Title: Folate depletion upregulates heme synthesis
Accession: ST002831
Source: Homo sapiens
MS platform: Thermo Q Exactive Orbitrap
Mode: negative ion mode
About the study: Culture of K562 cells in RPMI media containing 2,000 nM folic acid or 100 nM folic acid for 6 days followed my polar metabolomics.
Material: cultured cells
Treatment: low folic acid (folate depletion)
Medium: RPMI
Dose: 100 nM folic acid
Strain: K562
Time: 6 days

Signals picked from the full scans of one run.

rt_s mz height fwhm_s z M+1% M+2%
520 378.098 9.6e5 12 1 21 -
523 350.073 1.4e6 25 - - -
524 153.019 2.6e6 17 1 7 -
524 118.051 1.9e6 13 - - -
526 154.062 3.1e6 15 1 6 -
528 171.006 6.1e6 15 1 3 -
528 211.001 3.6e6 13 1 7 -
528 215.020 2.1e6 15 1 8 -
528 256.095 1.4e6 11 1 10 -
528 197.022 1.0e6 15 - - -
528 242.080 1.0e6 12 1 7 -
529 318.096 2.9e6 11 1 9 -
530 165.040 1.6e7 13 1 6 -
530 130.051 5.8e6 13 1 5 -
530 195.051 1.6e6 13 1 8 -
531 309.063 1.1e7 12 1 10 2
531 308.067 2.6e6 10 - - -
531 339.074 1.9e6 10 1 11 3
532 273.073 1.8e6 12 1 12 -
535 113.035 5.0e6 13 1 5 2
535 185.020 4.8e6 13 1 7 -
535 228.999 1.3e6 11 1 8 -
535 300.017 9.6e5 12 1 16 -
537 155.994 1.6e7 17 1 5 1
537 353.090 4.0e6 13 1 13 3
537 352.093 9.4e5 14 - - -
537 351.074 8.7e5 23 - - -
537 199.036 8.4e5 17 - - -
539 323.079 1.4e7 35 1 12 3
539 322.083 3.4e6 37 - - -
539 359.062 1.7e6 13 1 16 -
542 329.051 1.6e6 13 1 13 3
542 346.056 9.9e5 12 - - -
543 367.105 2.5e6 9 1 12 2
543 89.024 1.4e6 22 - - -
543 113.024 1.3e6 26 - - -
545 307.033 2.6e6 10 1 9 -
545 318.076 2.3e6 15 1 13 6
545 354.047 1.4e6 11 1 14 3
547 662.103 5.1e6 13 1 26 6
548 540.053 3.8e6 13 1 16 5
548 127.051 3.3e6 6 - - -
548 195.051 2.3e6 11 1 7 -
548 325.125 9.2e5 7 1 13 -
550 245.030 2.6e6 12 1 10 2
550 313.113 1.0e6 7 1 9 -
550 217.046 8.2e5 13 - - -
552 145.062 8.4e7 13 1 6 1
552 127.051 7.9e6 11 - - -
552 128.035 4.1e6 13 1 5 -
552 167.044 1.9e6 13 - - -
554 115.023 3.1e6 9 - - -
554 124.007 1.8e6 9 - - -
556 332.062 1.1e6 20 1 13 -
558 394.998 3.6e6 12 1 15 4
558 118.051 9.3e5 13 - - -
560 373.016 8.5e6 13 1 13 -
561 186.004 1.4e8 15 1 7 1
561 114.019 8.6e7 15 - - -
561 131.046 7.1e6 9 1 4 -
561 86.025 6.1e6 15 1 5 -
561 142.014 1.8e6 13 1 5 -
561 141.007 1.8e6 11 1 5 -
561 113.036 1.3e6 13 - - -
563 161.045 9.7e5 13 1 5 -
571 306.076 1.3e8 14 1 11 4
571 152.534 2.9e6 15 2 10 -
571 493.088 1.6e6 16 1 21 4
571 613.162 1.3e6 11 1 28 9
571 359.062 1.1e6 12 1 14 -
571 635.144 1.1e6 12 1 24 11
572 272.088 1.6e6 13 1 12 -
573 328.058 1.7e6 14 1 13 5
575 476.098 2.0e6 14 1 21 5
578 318.046 5.8e6 13 1 13 2
580 203.020 3.7e6 19 1 9 -
582 146.046 1.7e8 11 1 6 1
582 128.035 2.4e7 13 1 5 1
582 102.056 1.3e7 11 1 5 -
582 214.048 3.6e6 13 1 7 -
582 168.028 2.0e6 15 1 5 -
582 104.035 1.8e6 13 - - -
582 416.083 1.7e6 13 1 16 2
582 174.047 8.1e5 11 - - -
583 315.081 1.9e6 11 1 11 1
584 174.041 1.4e8 13 1 6 1
584 130.051 8.9e6 13 1 5 -
584 96.969 3.4e6 15 - - -
584 244.059 1.8e6 13 - - -
584 156.030 1.5e6 13 - - -
584 329.112 1.1e6 8 1 7 -
584 146.040 9.7e5 11 - - -
586 135.030 5.9e6 30 - - -
586 182.059 2.8e6 15 1 6 -
590 408.078 6.9e6 18 1 16 4
590 297.036 6.5e6 14 1 12 2
590 279.053 2.9e6 4 1 9 -
593 199.025 3.0e6 21 1 8 -
593 197.009 1.6e6 24 1 10 -
593 267.072 9.5e5 13 1 8 4
